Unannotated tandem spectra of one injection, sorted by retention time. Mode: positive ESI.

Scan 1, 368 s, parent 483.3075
(483.307 999)
(481.291 42)
(335.252 45)
(334.245 39)
(333.241 266)
(213.133 36)
(163.151 37)
(135.120 37)
(93.071 45)

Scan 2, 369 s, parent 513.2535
(511.286 56)
(511.242 47)
(405.203 59)
(404.202 175)
(396.234 67)
(380.220 28)
(379.225 288)
(378.223 999)
(360.211 30)
(337.181 149)
(336.176 461)
(281.153 44)
(280.150 109)
(250.108 37)
(239.105 39)
(238.105 54)
(133.101 31)
(108.042 30)
(100.083 42)
(99.080 130)

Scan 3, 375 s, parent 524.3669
(524.366 590)
(522.344 133)
(521.346 245)
(504.339 82)
(478.366 109)
(464.298 55)
(424.323 310)
(423.322 999)
(313.250 77)
(287.142 107)
(286.139 368)
(285.182 54)
(261.183 61)
(240.134 72)
(192.048 70)
(191.143 56)
(189.161 81)
(186.097 89)
(185.093 702)
(168.113 62)
(168.067 68)
(165.090 95)
(163.112 54)
(161.132 61)
(157.097 53)
(149.095 66)
(145.101 92)
(135.116 80)
(124.075 58)
(114.054 297)

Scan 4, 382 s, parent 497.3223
(497.322 999)
(495.308 81)
(411.185 31)
(406.175 33)
(405.168 123)
(404.165 552)
(396.163 33)
(395.155 62)
(380.193 36)
(379.190 251)
(378.186 994)
(362.114 53)
(361.179 31)
(360.174 93)
(345.109 86)
(344.108 159)
(337.145 64)
(336.139 418)
(335.132 35)
(334.246 47)
(333.239 260)
(319.137 41)
(318.168 34)
(318.130 140)
(306.132 37)
(292.152 113)
(290.135 109)
(280.153 40)
(276.119 114)
(276.082 95)
(251.107 80)
(250.103 382)
(238.103 194)
(165.093 38)
(121.100 29)
(99.045 37)

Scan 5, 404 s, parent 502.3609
(502.355 999)
(500.380 626)
(500.341 294)
(499.375 921)
(499.337 754)
(433.262 153)
(415.249 258)
(398.241 147)
(397.244 145)
(381.196 134)
(209.125 124)
(161.132 195)
(107.087 145)

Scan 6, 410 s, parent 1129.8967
(361.301 35)
(360.298 253)
(359.294 999)
(342.287 36)
(341.284 142)
(323.274 46)
(263.201 28)
(249.186 31)
(245.227 23)
(223.169 24)
(209.154 26)
(195.138 33)
(177.164 27)
(169.123 26)
(163.149 26)
(149.133 30)

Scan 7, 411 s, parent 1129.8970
(361.301 37)
(360.297 246)
(359.294 999)
(342.287 38)
(341.284 141)
(323.273 49)
(263.202 28)
(249.185 26)
(245.227 26)
(223.169 27)
(209.154 29)
(195.138 35)
(191.180 23)
(177.164 30)
(169.122 28)
(163.148 30)
(149.132 27)

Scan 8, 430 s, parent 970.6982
(970.696 999)
(485.358 23)
(343.221 29)
(215.143 29)

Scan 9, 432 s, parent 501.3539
(501.353 999)
(499.376 113)
(499.319 24)
(355.211 29)
(337.210 17)
(225.087 19)

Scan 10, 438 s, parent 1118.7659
(1118.769 999)
(560.269 18)
(155.072 19)

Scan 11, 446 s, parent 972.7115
(972.710 999)
(972.548 9)
(972.501 7)
(971.668 6)

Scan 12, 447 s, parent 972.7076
(972.712 999)
(972.529 27)

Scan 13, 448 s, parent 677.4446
(677.444 999)
(675.422 34)
(619.438 34)
(220.036 30)
(133.085 26)

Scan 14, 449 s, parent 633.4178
(633.419 999)
(631.452 189)
(630.435 40)
(575.411 56)
(337.235 39)

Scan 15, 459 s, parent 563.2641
(563.265 999)
(561.417 99)
(560.396 23)
(543.400 14)
(505.258 12)
(504.258 70)
(503.250 11)
(490.245 14)
(489.233 10)
(119.084 10)

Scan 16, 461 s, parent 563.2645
(563.263 999)
(561.408 324)
(560.385 56)
(543.401 44)
(504.261 27)

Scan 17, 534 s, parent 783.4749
(783.470 121)
(691.416 111)
(690.413 180)
(667.433 23)
(666.449 132)
(665.439 436)
(664.436 999)
(647.435 71)
(646.426 57)
(560.259 22)
(559.257 34)
(524.502 56)
(448.190 42)
(441.230 36)
(440.220 90)
(430.179 36)
(423.218 50)
(422.211 138)
(406.145 31)
(405.211 26)
(404.203 96)
(363.160 32)
(362.153 40)
(336.173 25)
(319.171 29)
(318.169 37)
(294.167 47)
(293.157 23)
(292.149 153)
(276.119 53)
(250.106 77)
(133.083 30)
(95.085 31)

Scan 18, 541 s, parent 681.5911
(681.590 999)
(679.605 71)
(622.538 64)
(614.525 24)
(586.528 55)
(511.284 57)
(282.280 39)
(264.846 84)
(175.120 39)
(164.922 65)
(158.092 69)
(142.939 473)
(129.106 34)
(123.117 28)
(116.069 24)
(112.089 31)

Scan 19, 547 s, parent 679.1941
(677.535 89)
(677.462 39)
(538.512 46)
(511.285 79)
(264.847 151)
(164.922 51)
(142.939 999)
(130.088 44)

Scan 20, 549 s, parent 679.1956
(677.523 51)
(677.488 38)
(538.517 54)
(536.542 42)
(511.280 46)
(264.847 104)
(144.936 50)
(142.939 999)

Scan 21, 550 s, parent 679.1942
(677.518 90)
(643.464 49)
(538.520 84)
(264.848 166)
(164.923 119)
(160.948 53)
(142.939 999)

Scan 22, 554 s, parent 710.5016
(710.499 999)
(708.152 33)
(707.176 36)
(695.585 172)
(694.574 332)
(402.302 33)
(401.299 137)
(399.274 42)
(262.255 77)
(218.048 132)
(164.920 78)
(142.937 49)

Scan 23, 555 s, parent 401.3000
(401.301 999)
(117.959 66)

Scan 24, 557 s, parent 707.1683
(707.168 999)
(705.524 14)
(694.581 32)
(431.083 28)
(430.089 15)
(427.311 47)
(373.097 18)
(371.097 17)
(361.024 25)
(360.033 17)
(359.027 11)
(358.069 23)
(357.069 96)
(356.067 43)
(355.072 32)
(343.013 15)
(341.023 13)
(301.063 18)
(286.011 14)
(285.011 18)
(283.050 18)
(282.049 13)
(225.064 16)
(223.064 33)
(164.921 22)
(142.938 23)

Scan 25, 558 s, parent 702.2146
(682.588 89)
(663.472 65)
(445.117 95)
(431.082 78)
(430.091 151)
(429.091 162)
(427.318 132)
(373.090 85)
(372.100 90)
(371.103 222)
(361.026 74)
(360.030 183)
(359.028 325)
(358.069 73)
(357.074 328)
(356.069 402)
(355.072 999)
(343.010 129)
(342.020 105)
(341.017 384)
(300.061 70)
(299.064 421)
(297.086 74)
(286.018 73)
(285.011 357)
(283.049 92)
(282.056 155)
(281.053 366)
(268.004 95)
(266.998 189)
(225.044 137)
(224.065 159)
(223.066 523)
(221.088 66)
(184.888 78)
(73.048 146)

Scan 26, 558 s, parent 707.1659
(707.168 999)
(694.579 70)
(525.507 45)
(524.503 87)
(432.084 16)
(373.095 22)
(357.068 61)
(356.067 37)
(355.076 42)
(341.020 26)
(301.062 18)
(300.065 44)
(283.048 16)
(252.274 36)
(223.066 18)
(164.921 35)
(149.048 18)
(142.941 35)

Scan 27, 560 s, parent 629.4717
(629.475 999)
(627.456 316)
(626.441 116)
(626.398 172)
(355.074 106)
(351.249 78)
(338.237 38)
(337.243 59)
(223.063 73)
(222.878 74)
(164.921 62)

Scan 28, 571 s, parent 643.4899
(643.492 999)
(641.569 109)
(641.473 400)
(640.956 75)
(640.564 153)
(640.456 180)
(587.544 80)
(416.315 48)
(415.315 190)
(413.299 158)
(350.245 62)
(249.148 114)
(184.888 66)
(165.113 43)

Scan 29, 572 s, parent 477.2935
(416.319 54)
(366.176 133)
(365.165 418)
(310.111 122)
(309.104 542)
(307.111 107)
(254.047 59)
(253.043 999)
(251.049 62)
(184.890 63)
(177.009 66)
(147.117 136)
(91.055 90)
(80.947 75)

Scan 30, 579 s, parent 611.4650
(611.462 999)
(609.525 70)
(609.448 213)
(609.290 38)
(608.506 80)
(573.486 48)
(470.323 42)
(469.330 170)
(429.372 41)
(332.233 57)
(318.222 46)
(277.213 47)
(247.131 38)
(184.888 47)
(175.108 56)
(164.922 91)
(137.133 52)
(135.116 41)
(81.071 39)

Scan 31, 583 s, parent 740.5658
(740.564 999)
(738.566 42)
(738.503 23)
(737.555 36)
(737.505 39)
(723.603 32)
(722.613 54)
(618.498 22)
(617.496 108)
(616.489 270)
(605.451 47)
(604.454 72)
(529.458 23)
(430.337 28)
(429.331 126)
(416.037 38)
(415.038 65)
(361.040 26)
(360.031 40)
(359.029 87)
(355.070 71)
(341.016 69)
(326.964 41)
(299.062 143)
(282.051 51)
(281.053 160)
(242.848 22)
(239.094 53)
(225.040 25)
(221.084 37)
(207.034 27)
(167.057 32)
(149.044 88)
(148.068 32)
(147.066 66)
(73.048 41)

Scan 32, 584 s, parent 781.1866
(781.188 999)
(779.567 17)
(777.473 15)
(611.465 12)
(524.506 20)
(431.090 21)
(430.086 21)
(374.102 18)
(373.100 59)
(372.103 30)
(371.103 47)
(361.025 25)
(360.027 31)
(359.032 28)
(358.064 25)
(357.069 128)
(356.071 90)
(355.071 86)
(343.015 33)
(342.020 24)
(341.016 32)
(302.065 19)
(301.063 30)
(300.067 14)
(299.067 59)
(287.006 13)
(285.010 32)
(283.049 20)
(282.055 36)
(281.050 53)
(266.999 28)
(225.067 23)
(224.063 24)
(223.063 47)
(167.055 13)
(149.049 13)

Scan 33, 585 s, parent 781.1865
(781.185 999)
(779.570 20)
(778.523 19)
(613.484 28)
(611.464 32)
(525.508 20)
(524.506 51)
(431.082 29)
(430.089 20)
(429.330 18)
(429.086 31)
(373.097 48)
(372.100 41)
(371.104 25)
(361.026 42)
(359.023 35)
(358.073 34)
(357.068 125)
(356.070 89)
(355.069 102)
(343.013 31)
(341.019 35)
(302.064 33)
(301.068 22)
(300.067 18)
(299.062 45)
(297.079 30)
(285.013 44)
(283.051 40)
(282.053 41)
(281.051 66)
(266.997 22)
(224.062 19)
(223.064 47)
(149.045 21)
(147.068 22)

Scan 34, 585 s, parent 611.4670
(611.468 999)
(609.451 169)
(608.499 50)
(594.453 30)
(429.332 86)
(318.216 39)
(279.232 37)
(271.171 29)
(142.939 31)
(137.131 33)
(111.119 38)
(95.087 37)

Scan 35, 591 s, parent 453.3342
(453.332 116)
(451.293 21)
(450.291 23)
(188.043 109)
(187.037 999)
(104.993 26)

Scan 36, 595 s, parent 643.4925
(643.489 999)
(641.902 14)
(641.473 202)
(640.466 41)
(625.487 15)
(396.218 19)
(351.246 18)
(350.236 19)
(349.239 57)
(346.217 12)
(344.228 13)
(327.280 13)
(323.272 13)
(312.249 17)
(294.242 22)
(266.253 15)
(237.222 26)
(145.062 17)
(80.949 10)

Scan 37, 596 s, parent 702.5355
(702.526 127)
(652.495 146)
(627.486 129)
(626.481 210)
(595.515 85)
(595.456 174)
(594.508 339)
(594.455 273)
(581.507 145)
(580.489 123)
(566.459 171)
(549.458 76)
(548.453 133)
(516.482 119)
(493.486 105)
(492.478 142)
(476.457 127)
(475.451 270)
(474.443 68)
(473.437 176)
(457.443 80)
(198.062 104)
(197.067 104)
(196.065 701)
(181.037 68)
(179.037 999)
(178.055 189)
(161.047 70)
(161.028 75)
(160.043 365)
(150.059 187)
(133.033 105)
(132.051 125)
(122.028 163)
(120.012 285)
(114.038 78)

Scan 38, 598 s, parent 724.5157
(724.515 999)
(722.524 69)
(722.154 39)
(721.964 23)
(721.823 30)
(721.571 28)
(721.485 29)
(616.492 55)
(421.309 24)
(218.045 173)
(172.043 32)

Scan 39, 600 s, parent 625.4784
(625.479 113)
(623.464 174)
(623.031 274)
(622.029 999)
(558.016 44)
(541.009 38)
(540.004 120)
(477.989 56)
(475.994 38)
(455.985 29)
(415.976 25)
(413.978 23)
(393.973 37)
(331.224 45)
(330.217 199)

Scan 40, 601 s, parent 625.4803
(625.478 116)
(623.464 148)
(623.031 282)
(622.029 999)
(558.018 44)
(541.010 27)
(540.006 138)
(477.990 40)
(475.993 23)
(455.987 34)
(413.976 20)
(393.972 37)
(332.230 22)
(331.220 37)
(330.218 136)

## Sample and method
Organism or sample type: Homo sapiens
Instrument: maXis
Preparation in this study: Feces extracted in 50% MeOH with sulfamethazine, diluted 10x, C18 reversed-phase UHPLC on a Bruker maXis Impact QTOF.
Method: C18 RP-UHPLC, Bruker maXis Impact
Treatment: no buffer
Extract: 50% methanol
Clinical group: HIV infection with opioid and methamphetamine addiction
Material: feces
Data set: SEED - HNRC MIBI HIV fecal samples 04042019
